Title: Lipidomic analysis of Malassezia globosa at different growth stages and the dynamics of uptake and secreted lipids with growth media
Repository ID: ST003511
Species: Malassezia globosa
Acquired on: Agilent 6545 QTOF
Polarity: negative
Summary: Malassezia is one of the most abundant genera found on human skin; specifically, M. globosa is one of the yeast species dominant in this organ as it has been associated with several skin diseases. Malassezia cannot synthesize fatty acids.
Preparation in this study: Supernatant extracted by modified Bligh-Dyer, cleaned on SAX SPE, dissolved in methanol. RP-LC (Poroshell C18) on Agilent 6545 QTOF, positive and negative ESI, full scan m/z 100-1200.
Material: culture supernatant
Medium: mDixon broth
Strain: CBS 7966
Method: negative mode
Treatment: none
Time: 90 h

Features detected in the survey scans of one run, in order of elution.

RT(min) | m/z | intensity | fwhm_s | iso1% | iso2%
17.44 | 104.001 | 1.4e3 | 9 | - | -
17.45 | 177.002 | 1.0e3 | 6 | - | -
17.45 | 102.005 | 1.5e3 | 2 | - | -
17.47 | 513.329 | 1.8e3 | 4 | - | -
17.47 | 429.285 | 9.5e2 | 3 | - | -
17.48 | 529.322 | 1.5e3 | 13 | - | -
17.48 | 129.004 | 1.0e3 | 2 | - | -
17.48 | 217.035 | 9.9e2 | 6 | - | -
17.49 | 218.032 | 1.1e3 | 6 | - | -
17.53 | 116.920 | 1.0e3 | 2 | - | -
17.54 | 161.005 | 1.3e3 | 4 | - | -
17.54 | 462.314 | 1.3e3 | 4 | - | -
17.54 | 472.315 | 1.2e3 | 3 | - | -
17.54 | 501.325 | 9.8e2 | 15 | - | -
17.55 | 557.370 | 1.1e3 | 2 | - | -
17.55 | 529.319 | 9.7e2 | 6 | - | -
17.55 | 192.015 | 9.7e2 | 13 | - | -
17.56 | 517.321 | 1.6e3 | 19 | - | -
17.56 | 149.004 | 1.3e3 | 4 | - | -
17.57 | 429.304 | 1.6e3 | 45 | - | -
17.57 | 219.049 | 1.4e3 | 9 | - | -
17.58 | 560.333 | 1.0e3 | 4 | - | -
17.58 | 132.868 | 1.5e3 | 6 | - | -
17.60 | 1389.321 | 1.2e3 | 5 | - | -
17.60 | 186.007 | 2.1e3 | 5 | - | -
17.60 | 191.016 | 1.9e3 | 5 | - | -
17.62 | 239.061 | 2.2e3 | 3 | - | -
17.62 | 313.079 | 2.1e3 | 4 | - | -
17.62 | 116.929 | 1.5e3 | 7 | - | -
17.63 | 1390.319 | 1.5e3 | 5 | 69 | -
17.63 | 261.042 | 9.5e2 | 4 | - | -
17.64 | 112.007 | 1.7e3 | 5 | - | -
17.64 | 284.269 | 1.2e3 | 5 | - | -
17.64 | 170.833 | 1.1e3 | 2 | - | -
17.65 | 186.956 | 1.2e3 | 4 | - | -
17.66 | 490.315 | 1.0e3 | 16 | - | -
17.68 | 247.023 | 1.1e3 | 6 | - | -
17.71 | 245.026 | 1.3e3 | 2 | - | -
17.71 | 116.025 | 1.1e3 | 7 | - | -
17.71 | 246.027 | 1.1e3 | 3 | - | -
17.72 | 231.012 | 9.8e2 | 6 | - | -
17.74 | 281.249 | 1.0e3 | 3 | - | -
17.75 | 381.233 | 1.0e3 | 6 | - | -
17.76 | 187.004 | 2.3e3 | 5 | - | -
17.76 | 232.013 | 1.8e3 | 9 | - | -
17.76 | 340.205 | 1.2e3 | 1 | - | -
17.76 | 565.381 | 9.7e2 | 17 | - | -
17.77 | 559.327 | 1.2e3 | 5 | 53 | -
17.79 | 246.026 | 9.9e2 | 3 | - | -
17.80 | 118.001 | 9.7e2 | 5 | - | -
17.82 | 134.894 | 1.2e3 | 2 | - | -
17.83 | 501.307 | 1.3e3 | 5 | - | -
17.84 | 118.996 | 1.5e3 | 10 | - | -
17.84 | 340.205 | 1.0e3 | 3 | - | -
17.86 | 218.930 | 1.2e3 | 4 | - | -
17.86 | 193.011 | 9.3e2 | 8 | - | -
17.87 | 429.304 | 1.5e3 | 4 | - | -
17.87 | 220.027 | 1.1e3 | 10 | - | -
17.87 | 247.024 | 1.0e3 | 14 | - | -
17.88 | 247.027 | 1.0e3 | 6 | - | -
17.89 | 221.025 | 1.0e3 | 5 | - | -
17.90 | 1301.302 | 1.5e3 | 5 | 107 | 91
17.90 | 223.029 | 1.9e3 | 3 | - | -
17.92 | 156.014 | 1.6e3 | 13 | - | -
17.92 | 1273.255 | 1.0e3 | 5 | - | -
17.93 | 460.333 | 9.2e2 | 4 | - | -
17.94 | 216.016 | 9.3e2 | 15 | - | -
17.95 | 163.003 | 1.7e3 | 1 | - | -
17.95 | 1271.256 | 1.2e3 | 6 | 95 | -
17.96 | 246.026 | 1.1e3 | 3 | - | -
17.96 | 174.024 | 1.0e3 | 8 | - | -
17.97 | 207.010 | 1.9e3 | 2 | - | -
17.98 | 461.330 | 1.0e3 | 5 | - | -
17.99 | 529.322 | 1.1e3 | 11 | - | -
18.00 | 235.023 | 1.3e3 | 11 | - | -
18.01 | 146.012 | 2.0e3 | 2 | - | -
18.01 | 191.016 | 1.6e3 | 7 | - | -
18.02 | 415.322 | 1.6e3 | 16 | - | -
18.02 | 168.836 | 9.7e2 | 20 | - | -
18.02 | 501.323 | 1.1e3 | 12 | - | -
18.03 | 112.006 | 1.5e3 | 3 | - | -
18.03 | 665.554 | 1.1e3 | 4 | - | -
18.04 | 247.061 | 1.1e3 | 5 | - | -
18.04 | 190.019 | 1.7e3 | 25 | - | -
18.05 | 221.024 | 1.2e3 | 2 | - | -
18.06 | 239.059 | 1.3e3 | 2 | - | -
18.07 | 463.324 | 9.5e2 | 6 | - | -
18.07 | 145.049 | 1.1e3 | 13 | - | -
18.07 | 490.319 | 1.1e3 | 14 | - | -
18.07 | 118.000 | 1.0e3 | 5 | - | -
18.08 | 173.010 | 9.7e2 | 5 | - | -
18.09 | 102.005 | 1.2e3 | 5 | - | -
18.09 | 129.004 | 9.3e2 | 2 | - | -
18.10 | 558.333 | 1.6e3 | 4 | - | -
18.10 | 246.028 | 9.4e2 | 3 | - | -
18.10 | 172.008 | 1.0e3 | 2 | - | -
18.11 | 713.622 | 9.1e2 | 23 | - | -
18.11 | 462.313 | 1.2e3 | 22 | - | -
18.12 | 687.549 | 1.2e3 | 2 | - | -
18.14 | 189.021 | 1.1e3 | 6 | - | -
18.14 | 783.547 | 1.1e3 | 7 | - | -
18.14 | 107.025 | 1.0e3 | 3 | - | -
18.15 | 116.929 | 1.7e3 | 2 | - | -
18.16 | 684.549 | 1.1e3 | 6 | - | -
18.16 | 782.545 | 9.6e2 | 4 | - | -
18.16 | 560.331 | 1.1e3 | 3 | - | -
18.17 | 472.315 | 1.2e3 | 9 | - | -
18.17 | 558.329 | 9.8e2 | 6 | - | -
18.17 | 173.009 | 1.1e3 | 6 | - | -
18.18 | 429.304 | 1.3e3 | 9 | - | -
18.18 | 500.324 | 9.5e2 | 7 | - | -
18.20 | 461.331 | 1.3e3 | 6 | - | -
18.21 | 217.013 | 1.0e3 | 5 | - | -
18.23 | 458.317 | 1.1e3 | 5 | - | -
18.24 | 249.020 | 1.3e3 | 6 | - | -
18.26 | 220.028 | 1.0e3 | 5 | - | -
18.26 | 265.149 | 1.3e3 | 24 | - | -
18.27 | 247.025 | 1.2e3 | 3 | - | -
18.27 | 221.023 | 1.1e3 | 12 | - | -
18.28 | 557.370 | 1.1e3 | 30 | - | -
18.28 | 249.023 | 1.2e3 | 3 | - | -
18.29 | 118.997 | 1.3e3 | 2 | - | -
18.31 | 107.025 | 1.0e3 | 7 | - | -
18.31 | 443.321 | 9.8e2 | 5 | - | -
18.32 | 104.997 | 2.3e3 | 5 | - | -
18.32 | 429.304 | 1.7e3 | 24 | 40 | -
18.32 | 206.015 | 1.6e3 | 4 | - | -
18.33 | 415.325 | 1.1e3 | 4 | - | -
18.33 | 246.026 | 9.3e2 | 24 | - | -
18.33 | 218.032 | 1.3e3 | 6 | - | -
18.33 | 505.319 | 9.3e2 | 7 | - | -
18.34 | 231.013 | 9.6e2 | 22 | - | -
18.35 | 490.318 | 1.1e3 | 13 | - | -
18.36 | 559.330 | 1.9e3 | 13 | - | -
18.36 | 248.025 | 1.3e3 | 4 | - | -
18.37 | 459.316 | 1.8e3 | 13 | - | -
18.37 | 177.016 | 1.2e3 | 5 | - | -
18.38 | 104.021 | 1.1e3 | 3 | - | -
18.38 | 142.925 | 1.1e3 | 2 | - | -
18.38 | 262.038 | 1.0e3 | 6 | - | -
18.38 | 309.174 | 9.2e2 | 4 | - | -
18.40 | 558.332 | 1.2e3 | 31 | - | -
18.40 | 139.007 | 1.8e3 | 7 | - | -
18.40 | 428.308 | 9.7e2 | 5 | - | -
18.41 | 105.018 | 1.1e3 | 6 | - | -
18.41 | 461.330 | 1.1e3 | 5 | - | -
18.41 | 159.020 | 9.3e2 | 3 | - | -
18.41 | 154.985 | 9.1e2 | 8 | - | -
18.42 | 513.329 | 1.8e3 | 8 | - | -
18.43 | 429.285 | 9.3e2 | 8 | - | -
18.45 | 174.025 | 1.1e3 | 2 | - | -
18.46 | 246.065 | 9.1e2 | 4 | - | -
18.46 | 223.029 | 2.4e3 | 6 | - | -
18.46 | 501.323 | 1.2e3 | 1 | - | -
18.47 | 313.079 | 1.6e3 | 5 | - | -
18.47 | 218.929 | 1.6e3 | 2 | - | -
18.47 | 1464.338 | 1.4e3 | 5 | 82 | 64
18.48 | 149.005 | 1.4e3 | 6 | - | -
18.48 | 160.008 | 1.1e3 | 1 | - | -
18.49 | 1463.339 | 1.0e3 | 5 | - | -
18.50 | 128.998 | 1.7e3 | 2 | - | -
18.50 | 177.001 | 1.1e3 | 14 | - | -
18.51 | 161.005 | 9.7e2 | 3 | - | -
18.52 | 982.990 | 1.6e3 | 4 | - | -
18.52 | 501.308 | 1.3e3 | 12 | - | -
18.52 | 174.025 | 1.1e3 | 3 | - | -
18.52 | 193.011 | 9.1e2 | 15 | - | -
18.53 | 134.865 | 1.3e3 | 9 | - | -
18.54 | 461.330 | 1.2e3 | 12 | - | -
18.55 | 502.323 | 9.2e2 | 11 | - | -
18.56 | 500.310 | 9.4e2 | 17 | - | -
18.57 | 176.005 | 9.3e2 | 10 | - | -
18.57 | 134.895 | 1.2e3 | 2 | - | -
18.58 | 145.049 | 1.0e3 | 12 | - | -
18.58 | 186.957 | 1.3e3 | 2 | - | -
18.58 | 173.010 | 9.2e2 | 6 | - | -
18.60 | 175.874 | 1.2e3 | 3 | - | -
18.60 | 255.234 | 1.0e3 | 10 | - | -
18.61 | 219.028 | 1.5e3 | 13 | - | -
18.61 | 504.322 | 9.1e2 | 16 | - | -
18.62 | 102.005 | 9.5e2 | 4 | - | -
18.63 | 460.314 | 2.2e3 | 14 | - | -
18.64 | 176.019 | 1.1e3 | 2 | - | -
18.65 | 160.008 | 9.4e2 | 6 | - | -
18.65 | 118.000 | 9.1e2 | 2 | - | -
18.66 | 246.026 | 1.1e3 | 9 | - | -
18.67 | 247.062 | 1.1e3 | 13 | - | -
18.67 | 218.053 | 1.3e3 | 1 | - | -
18.67 | 490.319 | 9.7e2 | 4 | - | -
18.70 | 473.312 | 2.0e3 | 20 | - | -
18.70 | 559.333 | 1.2e3 | 3 | - | -
18.70 | 501.313 | 1.0e3 | 8 | - | -
18.70 | 805.985 | 1.0e3 | 4 | - | -
18.71 | 530.320 | 2.3e3 | 24 | - | -
18.71 | 565.380 | 1.3e3 | 9 | 45 | -
18.72 | 558.319 | 9.9e2 | 2 | - | -
18.73 | 156.014 | 1.6e3 | 5 | - | -
18.75 | 453.291 | 9.4e2 | 23 | - | -
18.75 | 217.034 | 9.6e2 | 6 | - | -
18.78 | 204.996 | 1.8e3 | 3 | - | -
18.78 | 1377.323 | 1.7e3 | 5 | 76 | -
18.78 | 202.998 | 1.1e3 | 2 | - | -
18.78 | 559.312 | 9.7e2 | 2 | - | -
18.78 | 543.319 | 1.1e3 | 9 | - | -
18.79 | 1375.322 | 1.3e3 | 5 | - | -
18.79 | 755.625 | 1.2e3 | 7 | - | -
18.79 | 340.204 | 9.5e2 | 12 | - | -
18.79 | 1376.325 | 2.0e3 | 3 | - | -
18.80 | 471.382 | 1.8e3 | 15 | - | -
18.81 | 187.004 | 2.0e3 | 6 | - | -
18.81 | 756.627 | 9.8e2 | 6 | - | -
18.81 | 725.644 | 9.8e2 | 13 | - | -
18.82 | 233.009 | 1.9e3 | 7 | - | -
18.82 | 186.007 | 1.5e3 | 11 | - | -
18.82 | 128.002 | 1.3e3 | 4 | - | -
18.84 | 232.013 | 1.7e3 | 4 | - | -
18.84 | 559.325 | 1.3e3 | 11 | 42 | -
18.84 | 326.188 | 1.3e3 | 5 | - | -
18.84 | 247.062 | 1.2e3 | 2 | - | -
18.84 | 189.022 | 9.3e2 | 5 | - | -
18.85 | 1345.273 | 1.4e3 | 5 | 119 | -
18.88 | 1232.280 | 9.0e2 | 6 | 84 | -
18.89 | 297.048 | 9.5e2 | 12 | - | -
18.89 | 461.329 | 1.4e3 | 16 | - | -
18.89 | 713.623 | 9.7e2 | 16 | 50 | -
18.89 | 284.268 | 9.4e2 | 3 | - | -
18.91 | 452.296 | 1.4e3 | 2 | - | -
18.93 | 177.001 | 9.6e2 | 2 | - | -
18.94 | 234.026 | 1.0e3 | 6 | - | -
18.94 | 118.996 | 1.8e3 | 3 | - | -
18.96 | 177.016 | 9.1e2 | 2 | - | -
18.96 | 113.003 | 1.8e3 | 2 | - | -
18.96 | 747.617 | 1.0e3 | 4 | - | -
18.96 | 446.320 | 9.7e2 | 20 | - | -
18.97 | 247.061 | 1.1e3 | 6 | - | -
18.98 | 501.308 | 1.1e3 | 6 | - | -
18.98 | 174.007 | 1.9e3 | 6 | - | -
18.98 | 1176.782 | 9.3e2 | 31 | 44 | -
18.99 | 190.019 | 2.0e3 | 3 | - | -
19.00 | 186.956 | 1.1e3 | 9 | - | -
19.01 | 149.005 | 1.1e3 | 16 | - | -
19.01 | 173.007 | 1.1e3 | 6 | - | -
19.03 | 175.873 | 1.1e3 | 4 | - | -
19.04 | 233.030 | 9.4e2 | 2 | - | -
19.05 | 428.308 | 1.3e3 | 2 | - | -
19.06 | 201.022 | 1.3e3 | 8 | - | -
19.06 | 462.314 | 1.1e3 | 10 | - | -
19.06 | 172.010 | 9.1e2 | 7 | - | -
19.07 | 202.998 | 1.6e3 | 3 | - | -
19.08 | 247.024 | 9.2e2 | 9 | - | -
19.09 | 145.049 | 1.4e3 | 8 | - | -
19.09 | 104.001 | 9.9e2 | 4 | - | -
19.09 | 309.175 | 9.2e2 | 16 | - | -
19.09 | 186.007 | 1.1e3 | 12 | - | -
19.11 | 429.286 | 1.0e3 | 6 | - | -
19.11 | 207.011 | 1.1e3 | 3 | - | -
19.11 | 294.183 | 9.1e2 | 8 | - | -
19.12 | 297.154 | 9.1e2 | 13 | - | -
19.13 | 162.007 | 1.5e3 | 6 | - | -
19.14 | 182.988 | 1.0e3 | 3 | - | -
19.14 | 453.290 | 1.0e3 | 7 | - | -
19.15 | 206.014 | 1.2e3 | 5 | - | -
19.15 | 529.323 | 9.7e2 | 5 | - | -
19.15 | 119.052 | 9.2e2 | 2 | - | -
19.16 | 490.319 | 9.4e2 | 14 | - | -
19.16 | 265.148 | 1.2e3 | 19 | - | -
19.17 | 235.023 | 1.1e3 | 7 | - | -
19.18 | 142.925 | 1.1e3 | 5 | - | -
19.18 | 1310.125 | 1.0e3 | 6 | 92 | -
19.18 | 284.269 | 1.0e3 | 5 | - | -
19.18 | 175.873 | 1.0e3 | 5 | - | -
19.19 | 148.008 | 1.7e3 | 3 | - | -
19.19 | 235.025 | 9.8e2 | 2 | - | -
19.20 | 112.007 | 1.3e3 | 10 | - | -
19.20 | 218.053 | 1.0e3 | 9 | - | -
19.20 | 173.006 | 9.3e2 | 4 | - | -
19.21 | 149.005 | 1.1e3 | 6 | - | -
19.21 | 175.021 | 9.9e2 | 36 | - | -
19.22 | 461.331 | 1.2e3 | 7 | - | -
19.22 | 1538.359 | 1.2e3 | 6 | - | -
19.23 | 129.002 | 1.1e3 | 3 | - | -
19.23 | 313.079 | 1.8e3 | 5 | - | -
19.23 | 249.021 | 1.0e3 | 6 | - | -
19.24 | 220.027 | 1.2e3 | 4 | - | -
19.24 | 189.023 | 1.1e3 | 5 | - | -
19.24 | 223.029 | 2.0e3 | 7 | 24 | -
19.24 | 163.004 | 2.0e3 | 1 | - | -
19.24 | 1539.356 | 1.2e3 | 5 | 74 | 51
19.24 | 119.025 | 9.5e2 | 6 | - | -
19.25 | 312.173 | 9.8e2 | 7 | - | -
19.27 | 132.013 | 1.4e3 | 3 | - | -
19.27 | 413.310 | 9.1e2 | 5 | - | -
19.28 | 532.321 | 1.4e3 | 3 | 45 | -
19.28 | 146.012 | 1.5e3 | 11 | - | -
19.28 | 309.174 | 9.0e2 | 6 | - | -
19.29 | 557.373 | 1.0e3 | 5 | - | -
19.30 | 158.976 | 9.5e2 | 6 | - | -
19.32 | 128.002 | 1.3e3 | 2 | - | -
19.32 | 172.830 | 1.1e3 | 5 | - | -
19.32 | 529.323 | 1.0e3 | 6 | - | -
19.35 | 490.319 | 1.2e3 | 5 | - | -
19.39 | 149.005 | 1.1e3 | 13 | - | -
19.39 | 1157.168 | 1.0e3 | 7 | - | -
19.39 | 472.315 | 1.4e3 | 12 | - | -
19.39 | 513.329 | 1.3e3 | 5 | - | -
19.40 | 1159.168 | 1.1e3 | 6 | - | -
19.42 | 1158.170 | 1.1e3 | 5 | - | -
19.42 | 133.010 | 2.1e3 | 14 | - | -
19.44 | 123.902 | 9.3e2 | 11 | - | -
19.45 | 248.971 | 1.7e3 | 5 | - | -
19.46 | 529.323 | 1.1e3 | 7 | - | -
19.47 | 784.568 | 2.0e3 | 6 | - | -
19.48 | 139.007 | 1.6e3 | 2 | - | -
19.48 | 247.024 | 9.3e2 | 7 | - | -
19.49 | 782.568 | 1.8e3 | 5 | - | -
19.49 | 559.328 | 1.3e3 | 47 | - | -
19.49 | 712.580 | 1.2e3 | 6 | - | -
19.49 | 148.008 | 1.1e3 | 2 | - | -
19.49 | 557.369 | 9.5e2 | 8 | - | -
19.50 | 429.304 | 1.8e3 | 14 | - | -
19.50 | 109.041 | 9.1e2 | 5 | - | -
19.50 | 132.867 | 1.3e3 | 3 | - | -
19.50 | 312.172 | 9.1e2 | 3 | - | -
19.51 | 461.329 | 1.4e3 | 5 | - | -
19.51 | 1176.782 | 1.1e3 | 15 | 62 | -
19.51 | 785.572 | 9.9e2 | 5 | - | -
19.52 | 443.320 | 9.2e2 | 16 | - | -
19.53 | 458.317 | 1.3e3 | 2 | - | -
19.53 | 134.894 | 1.2e3 | 4 | - | -
19.53 | 248.025 | 1.0e3 | 12 | - | -
19.53 | 335.013 | 1.2e3 | 6 | - | -
19.53 | 490.317 | 1.1e3 | 16 | - | -
19.53 | 501.324 | 1.1e3 | 9 | - | -
19.54 | 186.957 | 9.6e2 | 16 | - | -
19.55 | 173.009 | 1.0e3 | 3 | - | -
19.55 | 502.325 | 1.0e3 | 4 | - | -
19.56 | 474.313 | 1.0e3 | 12 | - | -
19.57 | 234.026 | 1.1e3 | 9 | - | -
19.57 | 428.307 | 1.2e3 | 4 | - | -
19.58 | 104.001 | 1.5e3 | 3 | - | -
19.59 | 104.997 | 1.9e3 | 18 | - | -
19.59 | 189.022 | 1.0e3 | 4 | - | -
19.59 | 249.021 | 9.8e2 | 8 | - | -
19.61 | 206.014 | 1.1e3 | 6 | - | -
19.62 | 1450.342 | 1.2e3 | 5 | 95 | 59
19.62 | 207.010 | 1.0e3 | 3 | - | -
19.63 | 134.895 | 1.4e3 | 4 | - | -
19.64 | 461.330 | 1.1e3 | 4 | - | -
19.65 | 248.025 | 9.3e2 | 4 | - | -
19.66 | 149.007 | 9.2e2 | 2 | - | -
19.68 | 415.321 | 1.5e3 | 50 | - | -
19.68 | 1308.297 | 1.0e3 | 6 | - | -
19.68 | 371.067 | 9.1e2 | 6 | - | -
19.69 | 1419.294 | 2.2e3 | 5 | - | -
19.69 | 543.319 | 1.1e3 | 7 | - | -
19.69 | 1306.298 | 1.1e3 | 6 | 112 | -
19.70 | 297.153 | 1.3e3 | 6 | - | -
19.70 | 297.048 | 1.3e3 | 6 | - | -
19.71 | 1420.293 | 2.3e3 | 6 | 104 | 72
19.71 | 232.013 | 1.6e3 | 8 | - | -
19.71 | 291.051 | 1.2e3 | 3 | - | -
19.72 | 134.894 | 1.3e3 | 6 | - | -
19.72 | 218.053 | 9.4e2 | 3 | - | -
19.73 | 447.314 | 9.9e2 | 6 | - | -
19.73 | 204.997 | 1.8e3 | 5 | - | -
19.73 | 187.004 | 1.8e3 | 9 | - | -
19.73 | 115.002 | 1.2e3 | 5 | - | -
19.74 | 186.007 | 1.9e3 | 7 | - | -
19.75 | 219.049 | 1.5e3 | 11 | - | -
19.75 | 542.321 | 1.1e3 | 11 | - | -
19.75 | 204.001 | 1.2e3 | 6 | - | -
19.75 | 415.314 | 1.0e3 | 2 | - | -
19.77 | 233.009 | 1.9e3 | 9 | - | -
19.77 | 144.053 | 1.2e3 | 2 | - | -
19.77 | 157.013 | 1.0e3 | 2 | - | -
19.78 | 453.291 | 1.1e3 | 5 | - | -
19.79 | 139.007 | 1.8e3 | 6 | - | -
19.79 | 472.386 | 1.0e3 | 9 | - | -
19.80 | 694.638 | 1.2e3 | 4 | 49 | -
19.80 | 415.321 | 1.5e3 | 24 | - | -
19.81 | 335.013 | 9.4e2 | 8 | - | -
19.84 | 246.026 | 9.7e2 | 3 | - | -
19.85 | 102.005 | 1.4e3 | 2 | - | -
19.85 | 458.317 | 1.0e3 | 11 | - | -
19.85 | 170.833 | 9.8e2 | 10 | - | -
19.86 | 207.010 | 9.9e2 | 11 | - | -
19.88 | 157.014 | 1.7e3 | 8 | - | -
19.89 | 149.005 | 1.2e3 | 6 | - | -
19.89 | 189.022 | 1.1e3 | 2 | - | -
19.90 | 490.318 | 1.1e3 | 10 | - | -
19.90 | 223.029 | 1.9e3 | 8 | - | -
19.90 | 129.021 | 1.3e3 | 4 | - | -
19.91 | 1612.379 | 1.2e3 | 4 | 80 | -
19.91 | 313.079 | 2.2e3 | 4 | - | -
19.91 | 233.030 | 1.0e3 | 5 | - | -
19.91 | 240.061 | 9.4e2 | 4 | - | -
19.92 | 607.459 | 1.3e3 | 4 | - | -
19.93 | 247.063 | 1.1e3 | 3 | - | -
19.94 | 1614.374 | 1.1e3 | 4 | - | -
19.94 | 217.013 | 1.1e3 | 5 | - | -
